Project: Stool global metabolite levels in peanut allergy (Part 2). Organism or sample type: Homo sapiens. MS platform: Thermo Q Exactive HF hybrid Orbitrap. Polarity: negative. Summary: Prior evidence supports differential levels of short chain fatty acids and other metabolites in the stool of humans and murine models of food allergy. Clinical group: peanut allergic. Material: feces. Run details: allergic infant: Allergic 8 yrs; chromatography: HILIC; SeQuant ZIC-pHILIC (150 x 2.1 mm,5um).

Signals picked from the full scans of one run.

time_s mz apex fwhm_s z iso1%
337 143.0344 5.8e4 10 - -
337 363.1449 4.9e4 32 - -
339 154.4232 8.9e4 49 - -
339 115.0758 7.9e4 8 - -
339 130.0866 6.0e4 18 - -
339 168.4265 6.0e4 36 - -
339 124.0397 5.4e4 14 - -
342 168.4268 6.7e4 47 - -
342 196.0615 6.3e4 19 - -
342 153.0665 6.0e4 28 - -
343 229.0715 1.7e5 87 - -
343 264.0512 1.1e5 22 - -
343 143.0344 8.1e4 15 - -
343 184.1092 7.4e4 22 - -
343 154.0867 7.3e4 19 - -
343 113.0233 6.0e4 11 - -
344 174.0765 1.1e5 28 - -
344 157.1229 9.7e4 38 - -
344 257.0779 9.6e4 22 - -
344 298.1294 7.2e4 26 - -
344 183.1023 7.1e4 40 - -
344 172.0610 6.3e4 22 - -
344 267.1600 5.6e4 38 - -
344 112.0161 5.5e4 7 - -
344 170.0456 5.0e4 7 - -
346 111.0406 2.6e5 5 - -
346 192.0679 1.0e5 32 - -
346 115.0392 1.0e5 12 - -
346 228.0873 7.6e4 57 - -
346 166.0504 5.7e4 30 - -
346 146.0603 4.8e4 16 - -
346 258.6566 4.6e4 22 - -
346 223.0805 4.5e4 28 - -
347 167.0457 8.7e4 19 - -
347 301.0927 7.4e4 25 - -
347 114.5694 5.8e4 38 - -
347 116.0710 4.8e4 21 - -
347 180.0382 4.5e4 15 - -
347 143.0458 4.2e4 12 - -
348 164.9858 1.7e5 15 - -
348 151.0120 1.5e5 11 - -
348 170.0941 8.9e4 11 - -
348 151.7548 8.0e4 19 - -
348 255.0882 7.4e4 29 - -
348 381.1915 6.5e4 35 - -
348 273.0981 6.4e4 31 - -
348 123.9014 5.4e4 21 - -
348 179.0995 5.2e4 44 - -
348 165.0989 4.6e4 12 - -
348 176.0748 4.6e4 8 - -
350 121.0288 1.0e5 15 - -
350 112.0162 1.0e5 14 - -
350 179.9965 7.8e4 15 - -
350 385.1438 7.0e4 28 - -
350 165.0405 6.3e4 32 - -
350 124.0397 5.7e4 12 - -
350 153.7513 5.7e4 41 - -
350 193.1153 4.9e4 23 - -
350 153.0187 4.6e4 12 - -
350 146.0856 4.5e4 34 - -
351 159.0294 1.9e5 19 - -
351 220.1389 9.9e4 30 2 31
351 175.0605 7.4e4 33 - -
351 129.0550 7.2e4 18 - -
351 185.1176 6.3e4 18 - -
351 151.0828 6.2e4 19 - -
351 175.1021 5.8e4 22 - -
351 111.2972 4.6e4 12 - -
351 110.7419 4.5e4 16 - -
351 103.9980 4.3e4 29 - -
351 150.0079 4.3e4 22 - -
351 195.0016 4.3e4 17 - -
351 265.0927 4.3e4 29 - -
351 238.1082 4.2e4 26 - -
353 214.0718 2.1e5 26 - -
353 480.2687 2.0e5 25 1 16
353 146.4231 1.5e5 16 3 40
353 269.0667 1.3e5 19 - -
353 176.0381 1.0e5 11 - -
353 115.0755 1.0e5 19 - -
353 237.0991 1.0e5 20 - -
353 231.0507 1.0e5 23 - -
353 264.1241 9.4e4 22 - -
353 325.0070 8.1e4 21 - -
353 292.9807 6.4e4 21 - -
353 240.1317 6.4e4 25 - -
353 189.1128 6.3e4 43 - -
353 169.4331 6.2e4 19 - -
353 263.1573 6.0e4 22 - -
353 276.1087 6.0e4 25 - -
353 647.2726 5.5e4 12 - -
353 176.0712 4.9e4 37 - -
353 202.1080 4.8e4 46 - -
353 275.0773 4.8e4 83 - -
353 153.0190 4.7e4 17 - -
353 161.0816 4.6e4 23 - -
353 168.0663 4.6e4 25 - -
353 176.0739 4.5e4 15 - -
354 241.1442 2.3e5 64 - -
354 271.1551 2.0e5 47 - -
354 93.0336 1.7e5 58 - -
354 159.7548 1.5e5 40 3 27
354 115.0392 1.5e5 17 - -
354 190.0506 1.4e5 22 - -
354 218.1229 1.4e5 55 - -
354 158.0453 9.0e4 25 - -
354 169.0865 6.5e4 18 - -
354 123.9014 6.4e4 14 - -
354 196.1100 6.3e4 38 - -
354 254.1032 6.0e4 41 - -
354 437.2543 5.9e4 57 - -
354 116.0709 5.8e4 7 - -
354 243.1145 5.8e4 31 - -
354 281.1031 5.6e4 34 - -
354 124.0399 5.4e4 8 - -
354 323.1325 5.2e4 36 - -
355 226.0718 2.1e5 21 - -
355 111.0408 2.0e5 10 - -
355 145.7512 1.4e5 46 - -
355 143.1072 1.0e5 42 - -
357 219.1310 1.3e5 44 2 29
357 483.2963 8.5e4 77 - -
357 129.0551 8.0e4 15 - -
357 135.0446 7.5e4 39 - -
357 154.0865 6.5e4 27 - -
357 278.1397 6.2e4 29 - -
357 167.0458 5.3e4 6 - -
357 251.0559 5.0e4 16 - -
357 170.1051 4.9e4 19 - -
357 269.1401 4.6e4 15 - -
357 257.6321 4.3e4 11 - -
358 262.1295 1.3e5 38 - -
358 182.0455 1.0e5 23 - -
358 299.1247 1.0e5 28 - -
358 237.0437 8.8e4 25 - -
358 132.0741 8.4e4 18 - -
358 146.0607 8.2e4 17 - -
358 185.0645 8.0e4 21 - -
358 206.0455 7.7e4 19 - -
358 175.0609 7.3e4 19 - -
358 130.0867 7.0e4 24 - -
358 187.0797 6.6e4 24 - -
358 101.0233 6.5e4 43 - -
358 132.0659 6.4e4 14 - -
358 165.0413 5.4e4 16 - -
358 232.0282 5.3e4 14 - -
358 249.5891 5.0e4 38 - -
358 143.0344 4.5e4 19 - -
358 154.0503 4.3e4 15 - -
360 176.0382 1.5e5 15 - -
360 153.0382 1.4e5 25 - -
360 254.0669 1.3e5 38 - -
360 194.0125 1.1e5 18 - -
360 121.0287 9.2e4 15 - -
360 257.0666 8.7e4 47 - -
360 197.0452 7.6e4 18 - -
360 175.1021 5.9e4 29 - -
360 441.2859 4.8e4 29 - -
360 142.0810 4.8e4 9 - -
360 152.0007 4.2e4 22 - -
360 131.0434 4.1e4 23 - -
361 188.0349 1.8e5 22 - -
361 170.0946 7.1e4 11 - -
361 192.0682 6.0e4 25 - -
362 146.4231 1.7e5 12 - -
362 200.0924 1.3e5 37 - -
362 147.0659 6.5e4 10 - -
362 116.0709 5.5e4 7 - -
362 148.0810 5.2e4 10 - -
362 153.7515 4.7e4 12 - -
362 154.0504 4.6e4 23 - -
362 95.9792 4.4e4 29 - -
363 224.0926 2.6e5 36 - -
363 135.0732 2.0e5 33 - -
363 105.0007 1.7e5 17 - -
363 145.0792 1.1e5 35 3 27
363 151.7549 9.4e4 10 - -
363 202.0717 7.7e4 56 - -
363 96.9689 7.1e4 45 - -
363 159.0659 6.9e4 18 - -
363 157.0138 6.1e4 22 - -
363 231.1235 5.2e4 33 - -
363 143.0889 5.1e4 46 - -
363 144.4073 4.4e4 14 - -
363 131.0343 4.2e4 25 - -
365 189.0767 7.1e4 26 - -
365 156.0662 6.8e4 12 - -
365 271.0935 5.2e4 27 - -
365 117.0547 4.6e4 32 - -
366 217.1191 2.5e5 49 - -
366 160.0611 1.2e5 27 - -
366 183.1021 5.3e4 36 - -
366 158.0454 4.6e4 19 - -
368 227.0492 1.1e5 22 - -
368 219.0507 8.0e4 26 - -
368 175.7740 6.7e4 46 - -
368 149.0886 4.6e4 19 - -
369 211.0721 1.2e5 37 - -
369 110.9749 1.2e5 9 - -
369 115.0756 8.3e4 21 - -
